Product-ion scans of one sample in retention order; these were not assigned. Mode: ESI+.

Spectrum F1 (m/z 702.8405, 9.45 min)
(138.060 15)|(158.964 21)|(159.971 14)|(162.952 15)|(184.077 18)|(200.951 17)|(201.122 14)|(224.943 13)|(226.952 100)|(227.958 25)|(228.049 13)|(237.114 17)|(291.168 14)|(294.943 28)|(295.945 13)|(336.937 12)|(343.131 12)|(362.925 62)|(365.279 12)|(404.926 12)|(416.773 14)|(430.841 12)|(430.918 26)|(434.268 16)|(502.873 14)|(515.451 15)|(615.565 21)|(700.680 12)

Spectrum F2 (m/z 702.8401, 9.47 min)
(158.967 34)|(177.129 11)|(226.953 100)|(227.959 12)|(235.912 16)|(293.939 13)|(294.937 22)|(295.870 9)|(337.295 12)|(342.885 18)|(352.940 14)|(361.301 9)|(362.930 49)|(378.911 10)|(414.906 13)|(430.908 12)|(498.901 9)|(502.892 14)|(517.170 11)|(521.370 11)|(540.334 10)|(548.898 10)|(570.888 13)|(631.523 12)|(643.431 10)|(658.466 11)|(700.512 11)|(700.617 11)

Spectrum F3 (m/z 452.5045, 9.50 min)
(142.948 41)|(158.968 43)|(165.055 56)|(181.087 39)|(226.959 100)|(242.286 49)|(263.083 43)|(268.123 30)|(281.286 28)|(284.292 31)|(307.103 46)|(319.196 35)|(349.215 21)|(362.008 30)|(376.211 40)|(394.727 17)|(398.174 23)|(435.198 40)|(450.500 28)

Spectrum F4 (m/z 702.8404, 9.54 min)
(90.980 13)|(117.089 16)|(118.888 11)|(158.962 20)|(159.960 11)|(177.107 9)|(184.071 11)|(200.977 9)|(226.953 100)|(227.959 21)|(228.951 9)|(265.104 11)|(294.943 29)|(329.239 9)|(346.119 13)|(362.929 24)|(391.084 9)|(408.999 9)|(416.869 11)|(499.899 10)|(504.855 9)|(548.984 13)|(573.880 9)|(587.485 9)|(594.335 10)|(617.535 12)|(632.796 10)|(680.823 10)

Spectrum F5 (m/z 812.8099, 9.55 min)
(158.967 14)|(184.073 100)|(185.074 17)|(186.076 15)|(200.952 27)|(226.950 24)|(263.160 19)|(265.962 22)|(294.928 18)|(333.939 15)|(336.923 43)|(363.928 18)|(381.295 16)|(393.302 23)|(406.945 14)|(430.910 15)|(458.343 15)|(463.294 14)|(472.904 16)|(574.314 14)|(577.389 15)|(650.880 15)|(741.952 15)|(757.508 15)|(792.590 40)|(794.613 18)|(810.603 17)|(810.812 14)

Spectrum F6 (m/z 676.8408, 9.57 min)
(149.135 17)|(158.964 26)|(174.963 19)|(200.953 100)|(202.960 12)|(226.949 44)|(255.163 13)|(268.928 16)|(275.000 16)|(296.873 15)|(310.912 14)|(321.165 13)|(336.928 18)|(339.098 15)|(362.933 13)|(378.937 15)|(380.958 13)|(381.863 13)|(395.244 20)|(404.905 14)|(429.408 15)|(459.187 12)|(472.875 12)|(520.028 14)|(617.333 13)|(673.888 15)|(674.358 12)|(675.304 15)

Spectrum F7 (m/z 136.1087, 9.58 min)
(91.054 5)|(94.070 5)|(102.102 4)|(103.053 9)|(104.052 3)|(106.066 26)|(107.071 5)|(108.081 3)|(115.055 5)|(118.069 6)|(119.068 4)|(120.082 38)|(120.860 2)|(121.088 100)|(121.119 5)|(122.090 9)|(132.086 3)|(133.094 4)|(134.097 17)|(134.130 4)|(136.112 21)

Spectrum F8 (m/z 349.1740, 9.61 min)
(121.100 93)|(230.070 45)|(282.871 31)|(293.223 100)|(347.217 67)

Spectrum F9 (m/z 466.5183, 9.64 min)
(129.993 76)|(158.969 100)|(178.084 77)|(191.183 68)|(200.950 51)|(218.119 65)|(221.912 63)|(226.953 47)|(242.287 55)|(265.137 40)|(269.102 63)|(279.161 56)|(294.144 68)|(312.090 53)|(331.121 38)|(357.159 55)|(405.254 76)|(423.319 55)|(436.178 24)|(449.424 37)|(464.311 59)|(464.517 56)

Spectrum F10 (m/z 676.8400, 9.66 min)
(158.965 12)|(200.953 100)|(201.958 15)|(222.184 11)|(226.955 14)|(228.961 12)|(229.958 13)|(251.158 11)|(265.966 12)|(268.941 25)|(270.977 27)|(271.962 16)|(311.934 15)|(316.166 15)|(336.931 29)|(349.266 14)|(366.904 12)|(379.906 9)|(396.309 11)|(404.911 20)|(407.966 13)|(447.383 12)|(447.896 11)|(472.909 11)|(488.850 13)|(506.385 10)|(507.290 11)|(512.391 10)

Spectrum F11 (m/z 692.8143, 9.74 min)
(124.899 22)|(158.965 29)|(200.953 54)|(207.192 18)|(216.927 23)|(217.123 20)|(218.918 25)|(226.950 100)|(247.139 16)|(285.931 20)|(319.117 15)|(323.101 23)|(333.943 15)|(336.926 18)|(352.902 20)|(362.928 15)|(366.904 17)|(378.271 15)|(381.226 15)|(393.299 25)|(421.318 24)|(430.910 16)|(441.296 18)|(447.901 16)|(547.460 16)|(547.875 18)|(554.158 16)|(631.490 15)

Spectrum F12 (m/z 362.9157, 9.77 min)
(56.919 63)|(90.974 31)|(100.936 20)|(158.965 100)|(159.166 11)|(160.963 28)|(193.003 23)|(215.142 25)|(218.197 37)|(226.949 63)|(230.060 29)|(232.060 28)|(247.913 31)|(249.074 28)|(249.187 27)|(275.125 10)|(277.149 23)|(304.162 22)|(305.177 14)|(311.853 13)|(332.178 25)|(361.254 25)

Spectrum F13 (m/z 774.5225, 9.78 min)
(125.095 16)|(158.965 15)|(205.044 17)|(226.953 100)|(227.953 37)|(294.936 16)|(310.940 17)|(328.063 18)|(336.926 40)|(362.928 27)|(363.921 19)|(407.274 19)|(414.264 19)|(420.885 20)|(432.945 22)|(436.875 15)|(481.307 17)|(488.855 15)|(503.354 15)|(506.847 17)|(532.845 17)|(543.259 17)|(639.844 16)|(688.765 22)|(709.492 16)|(771.478 34)|(772.484 28)|(772.702 16)

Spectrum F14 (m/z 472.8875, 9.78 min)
(111.116 16)|(129.991 17)|(135.002 20)|(137.135 7)|(158.968 19)|(200.955 100)|(201.175 12)|(203.182 8)|(212.923 11)|(226.954 30)|(239.972 13)|(243.944 10)|(265.956 16)|(268.941 12)|(270.942 14)|(270.981 13)|(320.865 12)|(336.928 14)|(361.246 8)|(386.200 14)|(389.692 14)|(435.238 6)|(440.752 16)|(466.865 12)|(470.562 15)|(471.221 19)|(471.330 40)|(471.382 18)

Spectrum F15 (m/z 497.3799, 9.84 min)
(90.978 9)|(103.015 5)|(137.056 5)|(151.074 5)|(158.964 100)|(159.970 7)|(164.932 7)|(169.018 4)|(201.958 4)|(226.952 48)|(230.931 6)|(252.880 4)|(289.784 4)|(312.054 6)|(379.220 4)|(408.787 3)|(424.212 5)|(431.126 4)|(431.361 5)|(435.106 6)|(453.410 4)|(455.318 5)|(456.292 4)|(462.362 5)|(480.396 3)|(493.708 3)|(495.319 4)|(495.398 4)

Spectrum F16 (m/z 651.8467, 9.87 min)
(106.954 12)|(129.994 17)|(135.003 23)|(137.056 14)|(158.964 48)|(163.005 11)|(218.033 18)|(226.952 100)|(243.944 24)|(244.967 12)|(265.101 11)|(270.117 13)|(274.152 13)|(294.960 14)|(308.908 11)|(310.934 26)|(318.151 14)|(337.104 14)|(379.924 17)|(396.919 11)|(448.765 11)|(466.551 12)|(466.848 12)|(493.800 12)|(600.518 11)|(604.803 13)|(648.401 14)|(648.473 15)

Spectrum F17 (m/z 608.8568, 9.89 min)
(135.006 7)|(139.044 11)|(158.971 17)|(177.083 15)|(200.953 100)|(201.005 11)|(204.929 8)|(226.953 31)|(227.946 9)|(243.934 11)|(253.877 12)|(265.956 11)|(270.979 10)|(278.967 7)|(298.909 12)|(317.923 11)|(336.928 18)|(337.930 13)|(378.911 13)|(421.853 8)|(431.178 13)|(470.238 9)|(546.794 10)|(558.819 14)|(559.398 10)|(605.443 11)|(606.413 8)|(606.904 10)

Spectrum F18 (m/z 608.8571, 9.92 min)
(129.988 15)|(135.002 14)|(158.964 29)|(173.078 11)|(175.962 18)|(197.978 12)|(200.954 100)|(201.955 13)|(216.944 15)|(226.954 20)|(232.903 11)|(265.957 10)|(270.978 22)|(276.262 11)|(294.942 16)|(297.000 15)|(321.215 12)|(336.926 27)|(338.933 11)|(341.120 11)|(378.898 11)|(404.928 12)|(437.182 13)|(440.076 11)|(447.880 12)|(449.245 11)|(466.517 14)|(571.456 11)

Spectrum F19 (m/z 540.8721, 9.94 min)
(90.978 10)|(104.106 14)|(124.085 9)|(129.986 12)|(135.005 28)|(158.964 11)|(167.001 10)|(174.953 12)|(200.954 100)|(202.995 8)|(203.088 10)|(204.003 13)|(226.952 27)|(230.931 9)|(238.923 10)|(264.140 12)|(270.972 16)|(294.868 10)|(322.251 15)|(335.182 11)|(336.935 8)|(351.170 12)|(386.863 12)|(421.295 10)|(493.125 10)|(507.369 9)|(538.522 10)|(539.325 10)

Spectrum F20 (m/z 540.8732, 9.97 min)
(132.985 12)|(133.985 13)|(155.031 13)|(158.967 18)|(162.945 18)|(200.927 15)|(200.953 100)|(201.958 16)|(202.204 12)|(226.953 20)|(264.939 13)|(265.980 18)|(268.945 13)|(270.972 15)|(294.943 22)|(298.924 14)|(336.937 11)|(398.866 11)|(402.263 10)|(405.090 21)|(407.023 11)|(407.276 10)|(409.995 11)|(451.316 17)|(500.386 13)|(502.490 11)|(538.600 14)|(539.284 13)

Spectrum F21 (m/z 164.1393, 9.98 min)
(91.052 7)|(93.074 7)|(95.076 8)|(107.084 4)|(108.081 8)|(117.061 9)|(120.083 24)|(121.088 10)|(133.089 8)|(134.014 6)|(134.097 82)|(135.105 100)|(136.112 16)|(146.098 8)|(147.105 9)|(148.116 22)|(149.121 25)|(150.124 10)|(151.118 10)|(162.132 8)

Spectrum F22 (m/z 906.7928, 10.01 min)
(106.946 9)|(107.967 11)|(158.960 11)|(226.954 13)|(336.925 8)|(362.924 19)|(364.932 9)|(421.914 8)|(430.917 100)|(430.968 8)|(432.937 11)|(434.914 10)|(441.291 10)|(498.904 20)|(499.908 9)|(540.863 7)|(546.832 8)|(561.415 7)|(568.828 9)|(582.907 9)|(608.867 8)|(634.865 8)|(641.441 8)|(724.841 8)|(740.299 9)|(760.832 9)|(762.826 13)|(770.859 8)

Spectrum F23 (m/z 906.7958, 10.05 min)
(158.962 17)|(200.955 12)|(226.953 66)|(227.949 13)|(243.947 13)|(288.062 13)|(294.945 16)|(336.921 12)|(362.924 39)|(363.941 25)|(364.848 13)|(430.919 74)|(431.930 13)|(432.921 13)|(446.899 15)|(460.190 14)|(498.896 51)|(535.462 18)|(566.892 100)|(600.894 14)|(634.874 21)|(659.566 13)|(693.034 13)|(702.812 14)|(728.757 17)|(772.863 15)|(836.778 14)|(843.770 15)

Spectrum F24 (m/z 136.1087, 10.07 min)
(55.980 4)|(91.061 5)|(92.046 3)|(92.059 3)|(93.068 7)|(94.066 3)|(103.056 4)|(104.053 5)|(105.058 3)|(106.065 19)|(107.070 7)|(107.090 2)|(116.065 2)|(118.069 2)|(119.071 6)|(120.082 41)|(121.089 100)|(122.091 18)|(122.877 3)|(123.025 2)|(123.093 3)|(134.098 16)|(136.112 39)

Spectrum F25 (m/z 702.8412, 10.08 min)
(135.004 5)|(158.966 19)|(207.061 6)|(226.953 100)|(227.957 9)|(228.952 6)|(260.924 5)|(264.929 6)|(294.940 12)|(296.945 6)|(300.916 7)|(360.912 6)|(362.926 28)|(388.857 9)|(418.366 6)|(428.810 5)|(430.919 11)|(469.320 6)|(498.902 6)|(519.892 5)|(534.422 6)|(535.545 8)|(570.425 6)|(613.310 5)|(638.839 5)|(641.528 6)|(641.684 5)|(641.855 8)

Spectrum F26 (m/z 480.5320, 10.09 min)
(123.117 83)|(135.118 73)|(190.059 84)|(214.247 62)|(216.923 63)|(226.962 67)|(254.081 33)|(278.094 60)|(301.147 68)|(309.006 67)|(341.209 46)|(347.216 49)|(393.229 79)|(393.268 67)|(395.121 83)|(404.813 68)|(411.031 52)|(412.129 79)|(423.253 100)|(448.242 78)|(448.529 49)|(478.322 87)|(478.544 60)

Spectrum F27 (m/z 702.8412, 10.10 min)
(125.053 6)|(134.995 6)|(158.965 10)|(159.969 5)|(180.089 6)|(200.955 6)|(211.104 7)|(226.952 100)|(227.958 11)|(228.966 5)|(237.102 6)|(238.928 8)|(243.950 6)|(294.937 19)|(331.160 5)|(348.337 7)|(352.895 7)|(362.931 23)|(363.935 5)|(430.845 5)|(430.917 16)|(456.849 5)|(499.229 5)|(519.883 5)|(582.868 5)|(587.843 6)|(644.536 5)|(700.431 5)

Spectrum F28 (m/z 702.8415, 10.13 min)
(158.964 17)|(181.046 5)|(189.081 5)|(200.953 5)|(226.952 100)|(228.960 6)|(235.133 5)|(259.920 5)|(294.943 6)|(295.949 5)|(315.912 4)|(362.933 29)|(382.281 4)|(400.855 5)|(430.920 8)|(431.918 6)|(432.905 4)|(449.263 5)|(469.372 5)|(472.426 5)|(472.893 5)|(481.889 5)|(495.785 7)|(559.885 4)|(636.388 5)|(646.554 5)|(699.484 4)|(700.522 4)

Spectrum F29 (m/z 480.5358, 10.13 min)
(140.960 68)|(151.079 88)|(158.965 79)|(158.996 60)|(163.079 79)|(191.112 100)|(195.100 78)|(200.955 82)|(203.105 79)|(205.076 90)|(209.122 57)|(216.122 59)|(221.115 38)|(223.096 75)|(225.113 54)|(226.947 76)|(243.066 90)|(256.303 96)|(265.101 60)|(320.859 54)|(345.180 69)|(348.330 41)|(410.181 60)|(416.285 59)|(442.506 47)|(478.331 57)|(478.538 72)

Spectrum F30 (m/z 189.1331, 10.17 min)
(100.955 12)|(101.081 13)|(115.057 17)|(117.084 15)|(118.087 19)|(118.967 13)|(119.071 13)|(134.045 12)|(134.072 9)|(134.098 92)|(135.104 32)|(146.099 12)|(148.110 20)|(149.123 100)|(150.122 13)|(158.098 15)|(159.094 16)|(160.097 14)|(173.106 40)|(174.120 15)|(175.133 13)|(187.098 18)|(189.135 30)

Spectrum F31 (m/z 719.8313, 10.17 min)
(107.959 13)|(137.061 12)|(158.965 27)|(170.993 16)|(174.953 12)|(200.952 17)|(216.921 15)|(218.929 13)|(226.955 100)|(242.928 14)|(244.978 13)|(247.198 13)|(265.212 11)|(294.934 16)|(310.951 14)|(311.950 15)|(317.167 20)|(333.956 14)|(352.952 11)|(379.911 13)|(402.284 12)|(430.903 12)|(462.886 13)|(465.218 15)|(481.537 11)|(540.903 18)|(592.816 12)|(652.414 14)

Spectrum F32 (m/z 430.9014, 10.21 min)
(90.976 8)|(111.078 9)|(123.049 10)|(158.965 100)|(159.968 10)|(165.089 6)|(226.949 35)|(227.919 5)|(227.950 5)|(249.153 9)|(252.886 10)|(259.883 8)|(276.983 5)|(294.938 9)|(311.299 10)|(311.333 3)|(312.297 10)|(317.168 10)|(317.200 7)|(366.180 11)|(429.305 19)

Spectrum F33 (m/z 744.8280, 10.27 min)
(90.976 17)|(129.990 16)|(158.966 31)|(167.068 18)|(200.953 100)|(202.961 17)|(226.954 60)|(241.208 16)|(242.924 15)|(268.934 15)|(270.980 23)|(309.206 15)|(336.932 84)|(362.930 27)|(367.916 15)|(378.899 16)|(401.357 15)|(403.981 14)|(404.920 42)|(407.248 14)|(419.255 15)|(471.345 18)|(472.908 25)|(498.896 16)|(545.080 15)|(566.886 16)|(664.951 14)|(744.836 16)

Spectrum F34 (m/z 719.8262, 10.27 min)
(158.966 23)|(174.961 20)|(184.885 18)|(200.964 20)|(226.957 100)|(227.958 17)|(232.103 18)|(242.939 18)|(244.925 20)|(267.143 19)|(294.933 16)|(349.055 18)|(358.213 17)|(362.922 23)|(378.921 21)|(383.102 17)|(387.959 16)|(420.899 16)|(430.914 33)|(446.921 17)|(467.555 16)|(471.341 18)|(531.263 16)|(600.910 18)|(642.886 18)|(650.563 21)|(686.560 22)|(717.287 16)

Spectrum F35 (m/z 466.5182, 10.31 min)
(106.956 74)|(129.995 63)|(158.966 46)|(159.968 50)|(221.982 28)|(242.294 70)|(261.079 56)|(262.141 44)|(265.970 34)|(287.876 59)|(296.157 45)|(307.167 100)|(319.185 61)|(329.247 39)|(334.963 50)|(353.250 20)|(385.172 45)|(398.849 63)|(448.234 39)|(450.204 37)|(464.208 57)

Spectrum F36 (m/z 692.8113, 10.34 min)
(107.967 24)|(121.094 17)|(135.011 26)|(200.953 27)|(226.953 100)|(247.141 21)|(269.951 18)|(283.990 19)|(284.903 18)|(285.920 18)|(286.923 21)|(294.946 17)|(335.776 19)|(338.938 32)|(352.908 32)|(354.898 26)|(361.209 17)|(368.882 20)|(394.307 20)|(404.935 23)|(406.958 17)|(420.884 17)|(469.264 18)|(472.901 28)|(540.890 19)|(570.853 17)|(689.609 18)|(690.512 17)

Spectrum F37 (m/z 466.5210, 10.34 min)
(107.965 39)|(128.958 79)|(129.984 38)|(137.010 51)|(158.965 66)|(177.163 35)|(182.089 42)|(226.949 100)|(242.287 34)|(243.944 38)|(279.291 28)|(305.139 35)|(314.280 40)|(316.160 38)|(321.137 31)|(330.256 30)|(357.147 27)|(391.223 15)|(407.231 40)|(410.172 31)|(431.362 22)|(460.323 17)|(463.295 30)|(464.313 31)|(464.375 28)|(464.517 33)|(464.779 31)

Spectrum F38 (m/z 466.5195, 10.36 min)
(107.965 30)|(128.954 48)|(129.988 81)|(158.964 44)|(181.052 42)|(191.070 60)|(192.924 21)|(214.244 43)|(216.927 36)|(226.950 100)|(242.290 52)|(252.877 36)|(270.314 50)|(283.128 51)|(288.197 33)|(303.854 29)|(309.140 34)|(311.053 26)|(311.257 31)|(319.175 37)|(324.211 29)|(351.170 27)|(390.833 45)|(391.719 14)|(397.126 36)|(421.302 46)|(463.338 24)

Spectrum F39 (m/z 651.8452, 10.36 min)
(107.967 22)|(158.968 15)|(163.074 16)|(166.097 20)|(167.014 18)|(174.956 14)|(175.944 16)|(198.082 16)|(200.955 25)|(216.915 16)|(226.954 100)|(242.904 18)|(242.928 16)|(243.944 24)|(255.937 15)|(270.979 16)|(310.141 18)|(310.943 27)|(311.689 16)|(311.929 25)|(362.924 15)|(364.291 14)|(379.922 34)|(383.184 14)|(434.903 16)|(513.406 14)|(522.300 14)|(648.564 17)

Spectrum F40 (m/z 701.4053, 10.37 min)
(111.091 6)|(158.965 18)|(200.950 6)|(215.023 4)|(219.097 5)|(226.953 100)|(227.956 7)|(239.098 6)|(249.138 5)|(276.927 4)|(294.939 8)|(295.151 6)|(329.157 4)|(362.929 25)|(363.931 8)|(401.828 5)|(422.888 5)|(428.852 5)|(430.837 4)|(430.916 15)|(436.876 4)|(476.426 5)|(502.400 5)|(641.549 6)|(643.521 5)|(697.611 5)|(698.500 5)|(699.554 4)

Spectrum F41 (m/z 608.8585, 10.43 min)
(129.988 8)|(132.986 9)|(138.062 9)|(153.051 9)|(158.967 9)|(200.953 100)|(216.931 9)|(226.954 15)|(228.956 7)|(265.964 10)|(270.976 8)|(273.180 8)|(315.182 9)|(336.931 26)|(349.213 11)|(362.915 9)|(379.912 9)|(380.250 10)|(382.893 9)|(383.217 9)|(394.885 9)|(470.832 8)|(472.895 9)|(473.159 7)|(499.805 8)|(533.381 9)|(557.854 10)|(575.310 9)

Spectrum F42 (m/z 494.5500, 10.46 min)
(91.983 47)|(148.926 48)|(185.884 51)|(205.083 65)|(216.932 71)|(226.960 39)|(242.280 85)|(242.909 40)|(245.840 51)|(257.304 61)|(263.127 52)|(270.315 55)|(275.125 100)|(293.184 41)|(313.158 76)|(315.250 37)|(318.793 64)|(337.216 45)|(351.183 63)|(357.146 83)|(359.157 37)|(429.106 35)|(452.414 55)|(490.373 33)|(491.326 87)|(492.542 49)|(492.677 64)

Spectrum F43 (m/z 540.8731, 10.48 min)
(132.988 13)|(135.008 16)|(158.964 10)|(158.992 10)|(175.039 9)|(181.193 14)|(200.952 100)|(201.960 9)|(226.954 22)|(227.955 8)|(230.933 10)|(243.937 8)|(268.959 9)|(269.878 16)|(292.047 11)|(295.150 10)|(297.150 16)|(319.184 13)|(329.152 9)|(336.928 10)|(345.164 9)|(385.176 14)|(402.309 11)|(463.277 10)|(471.365 10)|(488.837 9)|(502.470 10)|(502.519 16)

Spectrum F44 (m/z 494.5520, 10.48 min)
(107.967 55)|(123.040 59)|(132.993 50)|(158.960 47)|(200.949 54)|(207.066 55)|(216.920 29)|(224.978 62)|(226.961 54)|(230.918 37)|(240.203 85)|(242.285 100)|(282.110 53)|(289.099 61)|(308.803 36)|(312.176 65)|(318.808 38)|(322.217 51)|(336.804 44)|(357.221 35)|(357.289 34)|(359.150 33)|(359.304 38)|(412.868 37)|(425.256 41)|(450.393 51)|(461.296 48)|(492.564 47)

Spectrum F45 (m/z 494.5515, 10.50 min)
(111.118 72)|(135.002 61)|(158.964 100)|(181.078 60)|(187.037 50)|(200.952 56)|(204.108 57)|(222.232 63)|(226.950 60)|(242.281 69)|(269.147 34)|(281.183 46)|(293.137 48)|(337.203 47)|(348.263 45)|(352.106 31)|(362.022 43)|(363.789 50)|(366.901 39)|(381.300 44)|(427.242 46)|(435.322 50)|(454.220 47)|(491.102 35)|(492.422 51)|(492.576 73)

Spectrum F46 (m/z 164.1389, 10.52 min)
(106.067 5)|(108.081 6)|(117.061 6)|(118.064 5)|(118.966 6)|(119.070 13)|(120.081 21)|(121.086 6)|(131.079 4)|(134.097 59)|(135.105 100)|(136.108 10)|(146.098 5)|(147.098 10)|(148.111 11)|(149.119 30)|(150.124 5)|(153.096 4)

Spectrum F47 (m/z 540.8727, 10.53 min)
(135.003 52)|(158.965 17)|(197.972 15)|(200.786 11)|(200.955 100)|(201.881 12)|(220.901 13)|(226.953 34)|(227.955 18)|(230.930 12)|(246.912 18)|(260.960 12)|(268.970 19)|(269.081 15)|(277.225 12)|(280.145 14)|(339.157 16)|(345.194 16)|(348.055 13)|(388.268 16)|(446.899 11)|(471.158 12)|(502.493 13)|(502.524 12)|(503.501 18)|(520.582 12)|(538.602 17)|(539.357 22)

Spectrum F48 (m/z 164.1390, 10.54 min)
(103.055 7)|(105.070 4)|(106.066 16)|(107.074 6)|(117.068 6)|(120.081 25)|(121.088 11)|(121.932 5)|(122.090 8)|(134.098 68)|(134.942 5)|(135.105 100)|(136.084 3)|(136.108 14)|(137.110 6)|(139.063 4)|(148.115 21)|(149.122 11)|(150.100 8)|(150.127 10)|(151.096 3)|(151.177 4)|(162.127 6)|(164.143 18)

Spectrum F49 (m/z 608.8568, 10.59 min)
(128.962 10)|(135.003 20)|(163.074 10)|(195.099 9)|(197.078 8)|(200.953 100)|(201.960 10)|(202.949 8)|(226.952 38)|(242.941 8)|(249.143 9)|(265.966 23)|(268.941 10)|(270.310 9)|(312.989 13)|(336.926 26)|(362.922 9)|(375.913 8)|(381.245 8)|(384.895 9)|(385.258 8)|(388.169 9)|(393.299 11)|(407.254 11)|(534.863 10)|(547.283 10)|(588.576 9)|(606.894 9)

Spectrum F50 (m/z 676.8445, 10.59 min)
(129.992 16)|(158.957 16)|(159.970 16)|(175.952 17)|(200.951 30)|(226.955 38)|(265.962 27)|(276.935 15)|(289.140 16)|(335.964 24)|(336.928 100)|(337.937 18)|(351.202 14)|(401.918 17)|(404.912 82)|(405.919 18)|(412.904 13)|(430.907 14)|(431.919 17)|(466.861 17)|(472.904 30)|(498.900 16)|(540.892 20)|(542.892 15)|(607.438 16)|(674.497 13)|(674.585 14)|(675.314 16)

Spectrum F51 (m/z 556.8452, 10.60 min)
(129.988 15)|(132.988 18)|(135.004 17)|(158.964 38)|(200.954 55)|(207.958 13)|(208.946 16)|(213.109 15)|(216.925 42)|(217.941 13)|(218.920 14)|(226.950 100)|(239.128 13)|(273.151 12)|(295.195 14)|(313.204 14)|(362.234 12)|(381.187 17)|(381.237 14)|(383.892 17)|(394.227 15)|(419.111 14)|(499.459 14)|(501.464 13)|(510.410 12)|(554.317 16)|(554.889 12)|(555.317 18)

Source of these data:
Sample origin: Acropora yongei
Acquired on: maXis
Study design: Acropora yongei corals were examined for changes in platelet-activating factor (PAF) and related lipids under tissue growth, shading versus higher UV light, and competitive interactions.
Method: C18 UPLC, positive ESI, maXis Q-TOF
Material: coral tissue extract
Extract: 70% methanol
Dataset: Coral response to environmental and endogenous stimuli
